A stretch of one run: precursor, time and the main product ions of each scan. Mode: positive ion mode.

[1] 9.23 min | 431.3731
98.9849 100
116.9970 10
151.0716 12
163.1128 8
165.0880 13
167.0688 14
221.1178 9
267.1694 7
429.2830 9
429.3705 17

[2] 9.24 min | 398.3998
81.0689 8
125.1385 9
128.1048 5
199.1280 7
255.1075 5
269.1890 5
311.1848 7
379.3026 4
396.4232 7
398.3998 100

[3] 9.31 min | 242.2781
85.0991 100
121.0404 19
138.0844 39
143.1648 33
153.1066 25

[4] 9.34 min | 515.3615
84.0444 38
98.9842 100
151.1465 16
249.3076 17
256.2605 16
317.2520 17
435.3559 29
513.3810 26
513.4142 39
513.5062 24

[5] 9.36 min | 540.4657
87.0448 36
281.2946 27
282.2785 100
283.2761 22
300.3112 17
312.2536 21
330.2678 17
537.5352 21
538.5359 31
538.5818 17

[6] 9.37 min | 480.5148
98.9844 39
100.9893 6
226.2083 5
267.1874 5
284.2948 8
432.3587 5
435.3548 9
436.3808 6
463.1590 5
480.5160 100

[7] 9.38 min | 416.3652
83.0867 8
119.0923 6
137.0609 7
150.0669 9
151.0752 61
152.0820 22
163.0731 8
177.0883 10
191.1097 15
416.3640 100

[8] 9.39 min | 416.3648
135.0807 2
150.0690 11
151.0491 2
151.0746 73
152.0805 9
163.0742 3
165.0883 2
177.0911 11
191.1077 14
416.3649 100

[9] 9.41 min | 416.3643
122.0739 3
150.0672 11
151.0759 74
152.0800 9
176.0852 2
177.0914 6
191.1070 14
192.1102 3
205.1213 7
416.3648 100

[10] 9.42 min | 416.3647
123.0775 3
150.0666 5
151.0756 64
152.0802 11
164.0846 3
177.0896 6
191.1080 15
192.1104 3
205.1210 4
416.3650 100

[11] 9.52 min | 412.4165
85.1054 10
97.0648 12
107.0844 12
125.1063 10
187.1485 11
259.2096 16
377.3744 11
394.4030 15
410.4762 10
412.4193 100

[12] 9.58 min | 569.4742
266.2830 14
282.2756 12
284.2939 9
310.3102 19
311.2899 9
534.5237 9
566.5704 39
567.4547 10
567.5811 12
569.4753 100

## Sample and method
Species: Homo sapiens
Acquired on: maXis
Study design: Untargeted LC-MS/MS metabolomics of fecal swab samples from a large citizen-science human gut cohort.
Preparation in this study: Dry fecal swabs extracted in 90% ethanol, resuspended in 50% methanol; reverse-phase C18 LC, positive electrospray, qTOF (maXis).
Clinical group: unhealthy (not otherwise specified)
Material: feces
Extract: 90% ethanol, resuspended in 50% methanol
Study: AmericanGut3K dataset
